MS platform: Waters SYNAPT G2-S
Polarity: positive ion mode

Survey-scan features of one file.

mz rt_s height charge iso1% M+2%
311.145 417 2.9e4 - - -
412.282 417 1.7e4 - - -
499.212 417 1.2e4 - - -
401.212 417 9.3e3 - - -
239.161 417 7.0e3 - - -
163.148 417 6.2e3 - - -
209.117 420 2.2e5 - - -
441.207 420 1.6e5 1 20 -
340.247 420 5.0e4 1 24 -
317.250 420 3.6e4 - - -
328.247 420 2.4e4 1 23 -
255.210 420 2.3e4 - - -
251.126 420 1.8e4 - - -
265.177 420 1.7e4 - - -
393.150 420 1.4e4 - - -
189.163 420 1.3e4 - - -
457.201 420 1.2e4 - - -
207.174 420 9.8e3 - - -
589.295 420 7.1e3 - - -
649.352 420 6.5e3 - - -
353.246 425 4.0e5 - - -
371.256 425 1.4e5 - - -
389.267 425 1.1e5 - - -
271.168 425 3.1e4 - - -
344.187 425 8.4e3 - - -
377.228 425 6.5e3 - - -
414.298 429 1.2e5 1 28 -
325.161 429 3.0e4 - - -
631.341 429 1.2e4 - - -
384.272 429 1.2e4 1 18 -
463.191 429 1.0e4 - - -
533.309 429 7.3e3 - - -
300.159 429 7.3e3 - - -
544.308 429 6.4e3 - - -
443.222 434 9.8e5 - - -
342.262 434 1.7e5 1 18 -
267.192 434 9.9e4 - - -
513.264 434 2.3e4 - - -
367.209 434 1.7e4 - - -
135.117 434 1.3e4 - - -
465.205 434 1.1e4 - - -
349.198 434 8.6e3 - - -
299.124 434 7.4e3 - - -
149.132 434 7.0e3 - - -
357.277 437 4.0e4 1 25 -
591.309 437 3.9e4 - - -
515.314 437 2.7e4 1 25 -
455.222 437 6.9e3 - - -
386.288 441 5.0e4 - - -
437.212 441 1.2e4 - - -
469.237 441 6.4e3 1 22 -
419.202 445 3.2e4 1 22 -
368.277 445 3.0e4 - - -
203.179 445 1.5e4 - - -
209.117 457 2.8e4 - - -
337.102 485 2.2e4 - - -
359.238 490 5.1e4 - - -
332.329 497 2.1e4 - - -
365.134 518 3.8e4 1 20 -
269.207 521 6.6e3 - - -
565.991 525 2.0e4 3 99 -
335.123 525 1.3e4 1 22 -
581.002 525 1.3e4 3 53 -
536.641 525 1.3e4 - - -
351.097 525 7.8e3 1 15 -
537.309 525 6.1e3 - - -
301.139 530 7.3e4 - - -
661.389 530 2.9e4 - - -
683.403 530 2.7e4 - - -
639.376 530 1.6e4 - - -
647.363 530 6.0e3 - - -
492.950 530 5.8e3 - - -
529.312 533 8.6e3 - - -
617.365 533 8.0e3 2 70 -
815.507 538 2.5e4 - - -
684.433 541 1.6e4 - - -
771.480 541 1.1e4 - - -
722.498 541 7.1e3 - - -
595.377 541 6.2e3 - - -
419.274 546 9.9e3 - - -
331.222 546 9.2e3 - - -
507.325 546 8.2e3 - - -
375.249 546 8.0e3 - - -
309.202 550 7.3e3 - - -
341.265 561 6.6e4 1 17 -
297.239 561 6.0e4 1 15 -
385.290 561 5.2e4 - - -
429.316 561 4.1e4 - - -
473.342 561 1.2e4 - - -
357.238 561 5.6e3 - - -
311.254 575 6.7e4 1 16 3
355.280 575 2.5e4 1 21 -
256.262 575 8.4e3 - - -
337.233 578 7.8e3 - - -
325.270 590 1.2e4 1 18 -
170.096 595 6.4e3 1 22 -
369.296 598 2.2e4 1 23 -
550.625 598 1.7e4 1 44 -
413.321 598 1.2e4 - - -
457.347 598 6.4e3 - - -
173.078 635 7.5e3 - - -
413.263 638 1.8e4 1 26 5
429.238 638 1.3e4 1 26 -
393.295 643 6.6e3 1 23 -
217.104 728 7.0e3 - - -
610.180 739 1.7e4 1 54 43
631.108 739 6.1e3 1 44 43
537.351 751 5.7e3 - - -
446.884 796 6.4e3 - - -
230.140 796 6.0e3 - - -
378.898 796 5.7e3 - - -
124.087 801 2.7e4 - - -
247.165 801 1.6e4 - - -
118.086 801 1.2e4 - - -
131.930 812 6.3e3 - - -
113.964 824 1.9e4 - - -
137.987 835 1.2e4 1 9 -
